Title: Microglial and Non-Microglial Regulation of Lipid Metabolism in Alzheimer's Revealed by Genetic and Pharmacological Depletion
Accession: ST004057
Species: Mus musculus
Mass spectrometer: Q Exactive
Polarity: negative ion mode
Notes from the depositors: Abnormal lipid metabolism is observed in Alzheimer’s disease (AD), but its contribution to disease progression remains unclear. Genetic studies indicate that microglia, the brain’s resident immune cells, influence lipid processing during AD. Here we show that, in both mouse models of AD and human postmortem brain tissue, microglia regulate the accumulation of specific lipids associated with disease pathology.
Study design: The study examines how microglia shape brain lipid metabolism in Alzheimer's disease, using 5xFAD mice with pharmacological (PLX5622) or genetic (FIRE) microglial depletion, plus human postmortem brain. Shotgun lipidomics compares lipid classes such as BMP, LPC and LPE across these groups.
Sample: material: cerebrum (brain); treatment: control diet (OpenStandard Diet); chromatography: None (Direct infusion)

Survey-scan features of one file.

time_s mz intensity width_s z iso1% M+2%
216 994.940 8.6e3 7 - - -
216 592.451 8.6e3 4 - - -
216 724.498 7.4e3 4 - - -
217 920.941 1.4e4 13 - - -
217 793.937 1.0e4 9 - - -
217 826.556 9.6e3 7 - - -
218 804.952 1.5e4 17 - - -
218 653.306 1.4e4 9 - - -
218 575.466 1.2e4 13 - - -
218 643.947 1.2e4 8 - - -
218 642.447 1.2e4 16 - - -
218 559.455 1.1e4 4 - - -
218 741.940 2.4e4 8 - - -
218 751.435 9.5e3 3 - - -
219 975.919 7.0e4 6 - - -
219 926.930 6.4e4 7 - - -
219 890.636 5.6e4 8 - - -
219 809.934 5.6e4 3 - - -
219 942.923 5.5e4 5 - - -
219 608.283 4.4e4 13 - - -
219 610.449 4.3e4 5 - - -
219 608.951 3.8e4 5 - - -
219 988.841 3.4e4 13 - - -
219 957.921 2.7e4 9 - - -
219 936.839 2.3e4 8 - - -
219 769.531 2.2e4 13 - - -
219 634.336 2.2e4 7 - - -
219 749.993 2.2e4 6 2 103 -
219 759.432 2.2e4 6 - - -
219 817.932 2.1e4 5 - - -
219 613.300 1.9e4 13 - - -
219 742.536 1.8e4 9 - - -
219 576.446 1.7e4 7 - - -
219 551.953 1.6e4 5 - - -
219 659.383 1.6e4 7 - - -
219 581.273 1.4e4 12 - - -
219 721.500 1.4e4 9 - - -
219 761.898 1.4e4 5 - - -
219 692.444 1.3e4 6 - - -
219 772.985 1.3e4 13 - - -
219 797.546 1.2e4 8 - - -
219 782.431 1.1e4 7 - - -
219 694.954 1.1e4 12 - - -
219 785.550 1.0e4 12 - - -
219 851.428 9.8e3 5 - - -
219 986.781 9.5e3 2 - - -
219 594.288 9.4e3 5 - - -
219 830.589 8.6e3 6 - - -
219 567.444 8.4e3 7 - - -
219 921.847 6.2e4 9 - - -
219 791.937 3.9e4 5 - - -
219 826.936 3.6e4 5 - - -
219 660.446 3.3e4 9 - - -
219 590.949 3.0e4 13 - - -
219 776.939 2.9e4 5 - - -
219 577.453 2.8e4 7 - - -
219 684.942 2.7e4 9 - - -
219 588.301 2.0e4 7 - - -
219 740.939 1.9e4 13 - - -
219 993.422 1.3e4 6 - - -
219 568.450 1.3e4 13 - - -
219 747.476 1.2e4 7 - - -
219 770.432 1.1e4 13 - - -
219 871.946 1.0e4 7 - - -
219 701.439 1.0e4 6 - - -
219 586.494 9.6e3 11 - - -
219 789.975 8.3e3 7 - - -
220 735.977 1.2e4 5 - - -
220 984.936 1.1e4 6 - - -
220 818.485 1.0e4 9 - - -
220 603.271 9.7e3 9 - - -
220 656.941 9.5e3 14 - - -
221 719.397 5.7e4 9 1 45 -
221 791.538 5.6e4 7 1 30 -
221 693.444 4.9e4 13 - - -
221 824.542 4.6e4 9 - - -
221 941.802 4.6e4 13 - - -
221 991.913 4.4e4 6 2 62 -
221 891.921 4.4e4 13 - - -
221 878.601 4.2e4 9 - - -
221 743.439 4.2e4 13 - - -
221 904.615 3.8e4 7 - - -
221 750.542 3.7e4 7 1 47 -
221 918.831 3.6e4 7 - - -
221 876.427 3.6e4 7 - - -
221 600.254 3.3e4 24 1 39 -
221 891.640 3.2e4 4 - - -
221 996.971 3.1e4 9 - - -
221 862.606 3.0e4 7 - - -
221 574.313 2.9e4 6 - - -
221 904.945 2.7e4 7 - - -
221 820.510 2.6e4 7 - - -
221 957.785 2.2e4 7 - - -
221 907.635 2.2e4 9 - - -
221 728.375 2.2e4 7 - - -
221 632.327 2.2e4 7 - - -
221 627.450 2.1e4 21 - - -
221 986.931 2.1e4 7 - - -
221 600.510 2.1e4 7 - - -
221 728.557 2.1e4 6 - - -
221 593.285 2.0e4 9 - - -
221 724.483 2.0e4 15 2 91 -
221 727.545 1.7e4 9 - - -
221 810.942 1.6e4 14 - - -
221 624.299 1.5e4 13 - - -
221 630.265 1.5e4 9 - - -
221 751.000 1.4e4 7 - - -
221 677.446 1.4e4 6 - - -
221 832.605 1.4e4 13 - - -
221 943.801 1.4e4 13 - - -
221 653.461 1.4e4 9 - - -
221 660.951 1.3e4 14 - - -
221 681.354 1.2e4 4 - - -
221 718.440 1.2e4 4 - - -
221 673.551 1.0e4 5 - - -
221 613.278 9.8e3 5 - - -
221 994.880 9.6e3 5 - - -
221 859.470 9.4e3 4 - - -
221 750.411 9.1e3 12 - - -
221 804.573 5.7e4 9 1 40 -
221 909.423 3.7e4 7 1 26 -
221 691.943 3.7e4 24 - - -
221 775.545 3.4e4 13 - - -
221 796.540 3.1e4 7 - - -
221 977.783 2.6e4 7 - - -
221 610.281 2.4e4 9 - - -
221 760.945 2.2e4 22 - - -
221 827.454 2.2e4 13 - - -
221 844.640 2.1e4 14 - - -
221 964.865 2.0e4 6 - - -
221 770.950 1.9e4 13 - - -
221 608.735 1.6e4 6 - - -
221 575.442 1.6e4 7 - - -
221 765.565 1.5e4 12 - - -
221 975.418 1.4e4 19 - - -
221 710.947 1.4e4 5 - - -
221 844.604 1.3e4 8 - - -
221 916.920 9.9e3 3 - - -
224 719.467 5.6e4 4 1 29 -
224 860.938 4.2e4 4 - - -
224 629.372 3.5e4 5 - - -
224 711.364 3.2e4 5 - - -
224 976.926 2.9e4 4 - - -
224 872.838 2.4e4 4 - - -
224 740.383 2.0e4 4 - - -
224 812.533 1.9e4 3 - - -
224 867.928 1.9e4 2 - - -
224 907.924 1.8e4 6 - - -
224 598.706 1.7e4 6 - - -
224 973.832 1.5e4 8 - - -
224 778.573 1.5e4 4 - - -
224 805.470 1.5e4 15 - - -
224 967.921 1.4e4 8 - - -
224 588.678 1.3e4 15 - - -
224 616.369 1.3e4 27 - - -
224 916.851 1.1e4 3 - - -
224 792.438 9.6e3 3 - - -
224 772.395 9.5e3 14 - - -
224 925.423 9.5e3 7 - - -
224 743.456 8.1e3 11 - - -
225 957.785 2.7e4 4 1 63 -
225 833.927 2.3e4 4 - - -
225 822.575 2.2e4 4 - - -
225 722.511 2.1e4 4 - - -
225 825.451 2.0e4 5 - - -
225 815.561 1.9e4 7 - - -
225 888.478 1.8e4 4 - - -
225 716.520 1.6e4 4 - - -
225 859.873 1.5e4 5 - - -
225 959.865 1.5e4 6 - - -
225 880.942 1.5e4 4 - - -
225 971.764 1.4e4 5 - - -
225 602.251 1.3e4 11 - - -
225 693.943 1.3e4 4 - - -
225 640.294 1.3e4 6 - - -
225 777.560 1.2e4 4 - - -
225 862.977 1.1e4 6 - - -
225 911.555 1.1e4 9 - - -
225 952.947 1.0e4 9 - - -
225 986.886 9.5e3 5 - - -
225 776.880 8.6e3 3 - - -
225 743.940 9.4e3 7 - - -
226 591.949 2.5e4 4 - - -
226 840.527 2.4e4 4 - - -
226 728.557 2.3e4 5 - - -
226 800.542 1.5e4 4 - - -
226 768.437 1.4e4 7 - - -
226 832.605 1.4e4 5 - - -
226 801.402 1.3e4 8 - - -
226 657.532 1.3e4 5 - - -
226 758.531 1.3e4 8 - - -
226 601.258 1.2e4 6 - - -
226 852.573 1.2e4 5 - - -
226 559.454 1.1e4 7 - - -
226 922.849 7.0e3 8 - - -
226 878.494 7.2e4 2 1 44 -
226 774.541 6.9e4 4 - - -
226 816.573 6.8e4 2 1 36 -
226 992.920 6.7e4 4 - - -
226 881.515 6.6e4 2 - - -
226 746.510 6.0e4 4 - - -
226 865.499 5.7e4 2 - - -
226 975.918 5.7e4 4 - - -
226 904.615 5.7e4 2 1 48 -
226 788.972 5.5e4 4 - - -
226 878.600 5.5e4 4 1 51 -
226 669.456 5.4e4 4 1 36 -
226 942.923 5.2e4 5 - - -
226 739.379 5.2e4 4 - - -
226 806.494 5.1e4 4 1 54 -
226 941.802 5.0e4 4 1 76 -
226 906.631 5.0e4 2 1 49 -
226 804.573 4.8e4 4 - - -
226 887.475 4.8e4 4 - - -
226 619.413 4.8e4 4 - - -
226 667.942 4.7e4 4 - - -
226 726.541 4.5e4 4 1 46 -
226 790.936 4.5e4 4 - - -
226 659.547 4.4e4 4 - - -
226 610.449 4.4e4 4 - - -
226 991.913 4.3e4 4 - - -
226 918.831 4.3e4 4 - - -
226 876.427 4.3e4 2 - - -
226 856.927 4.2e4 4 - - -
226 593.448 4.1e4 4 - - -
226 608.950 4.0e4 4 - - -
226 956.920 4.0e4 4 - - -
226 580.961 3.9e4 5 - - -
226 676.945 3.8e4 4 - - -
226 641.946 3.8e4 4 - - -
226 592.404 3.7e4 4 - - -
226 679.357 3.6e4 4 1 45 -
226 808.511 3.6e4 4 1 59 -
226 726.942 3.5e4 4 - - -
226 634.946 3.5e4 4 - - -
226 832.546 3.4e4 2 - - -
226 800.930 3.4e4 4 - - -
226 804.515 3.3e4 4 1 46 -
226 806.544 3.3e4 4 1 40 74
226 780.948 3.3e4 4 - - -
226 862.606 3.2e4 2 1 65 -
226 863.562 3.2e4 2 1 58 -
226 825.545 3.2e4 4 - - -
226 900.923 3.1e4 2 - - -
226 771.391 3.1e4 4 - - -
226 859.426 3.1e4 4 - - -
226 996.971 3.0e4 4 - - -
226 959.419 3.0e4 4 - - -
226 749.407 3.0e4 4 - - -
226 795.441 3.0e4 4 - - -
226 773.530 2.9e4 2 - - -
226 940.826 2.9e4 4 - - -
226 909.927 2.9e4 2 - - -
226 723.494 2.8e4 2 - - -
226 816.529 2.8e4 4 1 53 -
226 613.300 2.7e4 4 - - -
226 948.858 2.6e4 4 - - -
226 700.525 2.6e4 2 - - -
226 784.546 2.6e4 4 - - -
226 741.377 2.5e4 4 - - -
226 926.423 2.5e4 4 - - -
226 893.426 2.5e4 5 - - -
226 924.923 2.4e4 4 - - -
226 772.526 2.4e4 5 - - -
226 827.454 2.4e4 4 1 56 -
226 971.940 2.4e4 4 - - -
226 664.346 2.4e4 4 - - -
226 681.471 2.4e4 2 - - -
226 886.604 2.4e4 2 - - -
226 739.506 2.3e4 3 - - -
226 673.391 2.3e4 2 - - -
226 752.011 2.3e4 4 - - -
226 685.486 2.2e4 4 - - -
226 797.529 2.2e4 4 - - -
226 751.544 2.2e4 2 - - -
226 836.941 2.1e4 4 - - -
226 982.862 2.0e4 7 - - -
226 649.277 2.0e4 4 - - -
226 650.401 2.0e4 4 - - -
226 720.515 2.0e4 4 - - -
226 933.920 2.0e4 4 - - -
226 844.560 1.9e4 5 - - -
226 862.651 1.8e4 10 - - -
226 964.865 1.8e4 4 - - -
226 769.499 1.8e4 2 - - -
226 918.944 1.7e4 4 - - -
226 821.514 1.7e4 4 - - -
226 633.323 1.7e4 5 - - -
226 773.489 1.7e4 6 2 72 -
226 683.470 1.6e4 4 - - -
226 712.368 1.6e4 3 - - -
226 860.589 1.6e4 8 - - -
226 750.498 1.6e4 3 - - -
226 844.604 1.6e4 2 - - -
226 796.985 1.6e4 14 - - -
226 754.572 1.5e4 4 - - -
226 724.985 1.5e4 2 - - -
226 643.552 1.5e4 5 - - -
226 736.985 1.5e4 5 - - -
226 593.234 1.4e4 4 - - -
226 686.855 1.4e4 9 - - -
226 630.265 1.4e4 4 - - -
226 966.914 1.4e4 5 - - -
226 730.544 1.4e4 5 - - -
226 907.530 1.4e4 4 - - -
226 984.936 1.3e4 3 - - -
226 630.958 1.3e4 5 - - -
226 906.924 1.2e4 8 - - -
226 917.486 1.2e4 4 - - -
226 969.944 1.2e4 14 - - -
226 782.494 1.2e4 4 - - -
226 927.934 1.2e4 15 - - -
226 674.374 1.1e4 2 - - -
226 926.869 1.1e4 5 - - -
226 730.951 1.1e4 6 - - -
226 667.321 1.1e4 7 - - -
226 674.945 1.0e4 7 - - -
226 723.261 9.9e3 7 - - -
227 566.951 1.0e4 6 - - -
227 935.943 8.7e3 5 - - -
227 946.974 7.9e3 4 - - -
228 727.507 1.1e4 4 - - -
228 727.442 7.8e3 5 - - -
229 791.935 1.8e4 6 - - -
229 618.446 9.0e3 12 - - -
229 645.910 7.3e3 6 - - -
229 789.976 6.3e3 4 - - -
229 811.895 6.2e3 4 - - -
229 986.781 6.1e3 3 - - -
230 748.483 1.8e4 3 - - -
230 992.416 1.6e4 5 - - -
230 860.432 1.0e4 5 - - -
230 926.870 9.3e3 3 - - -
230 909.869 8.5e3 9 - - -
230 834.564 8.2e3 4 - - -
230 859.470 8.2e3 3 - - -
230 726.498 8.1e3 4 - - -
230 694.953 7.7e3 3 - - -
230 613.278 7.4e3 4 - - -
230 842.872 7.2e3 5 - - -
230 701.439 1.1e4 2 - - -
230 635.447 9.4e3 4 - - -
230 595.913 7.5e3 4 - - -
230 688.390 7.4e3 7 - - -
230 673.551 6.0e3 7 - - -
230 875.429 5.4e3 6 - - -
232 880.505 7.1e3 5 - - -
232 772.985 9.4e3 5 - - -
232 986.887 7.1e3 3 - - -
234 735.475 1.6e4 5 - - -
234 834.484 9.2e3 9 - - -
234 607.455 5.3e3 4 - - -
235 619.915 3.3e4 3 - - -
235 817.932 2.7e4 3 - - -
235 658.937 2.5e4 2 - - -
235 678.906 1.1e4 9 - - -
235 768.436 9.8e3 5 - - -
235 730.950 9.1e3 2 - - -
235 943.538 7.1e3 5 - - -
235 994.939 6.5e3 5 - - -
236 861.891 1.1e4 2 - - -
236 726.499 1.0e4 3 - - -
236 966.848 7.3e3 3 - - -
237 984.812 7.1e4 2 - - -
237 762.505 5.1e4 3 1 60 -
237 906.631 4.6e4 2 1 55 -
237 726.541 4.1e4 2 1 38 -
237 775.545 3.8e4 2 1 63 -
237 748.520 3.6e4 3 - - -
237 942.805 3.4e4 2 1 49 -
237 796.539 3.2e4 2 - - -
237 834.618 2.7e4 2 - - -
237 772.526 2.6e4 3 - - -
237 806.544 2.6e4 2 - - -
237 728.375 2.5e4 2 - - -
237 791.936 2.5e4 5 - - -
237 886.604 2.5e4 2 - - -
237 670.459 2.3e4 2 - - -
237 957.785 2.3e4 4 1 68 -
237 720.515 2.3e4 3 - - -
237 769.500 2.2e4 2 - - -
237 738.501 2.2e4 5 - - -
237 700.525 2.2e4 2 - - -
237 744.553 2.1e4 3 - - -
237 844.639 2.0e4 3 - - -
237 810.942 1.9e4 5 - - -
237 688.480 1.8e4 4 - - -
237 984.935 1.2e4 3 - - -
237 876.620 1.1e4 5 - - -
237 642.447 9.9e3 4 - - -
237 581.512 9.0e3 6 - - -
238 816.573 5.2e4 3 1 50 -
238 878.600 4.7e4 2 1 53 -
238 865.499 4.3e4 2 1 52 -
238 904.615 4.0e4 3 1 77 -
238 750.541 3.9e4 2 1 51 -
238 849.544 3.9e4 3 - - -
238 745.483 3.2e4 3 - - -
238 711.435 2.9e4 2 - - -
238 814.558 2.9e4 2 - - -
238 862.606 2.9e4 2 - - -
238 702.513 2.9e4 2 - - -
238 685.487 2.7e4 2 - - -
238 749.491 2.4e4 3 - - -
238 728.557 2.1e4 2 - - -
238 840.527 2.1e4 3 - - -
238 634.335 1.9e4 3 - - -
238 805.518 1.9e4 2 - - -
238 661.543 1.9e4 2 - - -
238 674.942 1.8e4 3 - - -
238 841.499 1.5e4 10 - - -
238 730.544 1.3e4 5 - - -
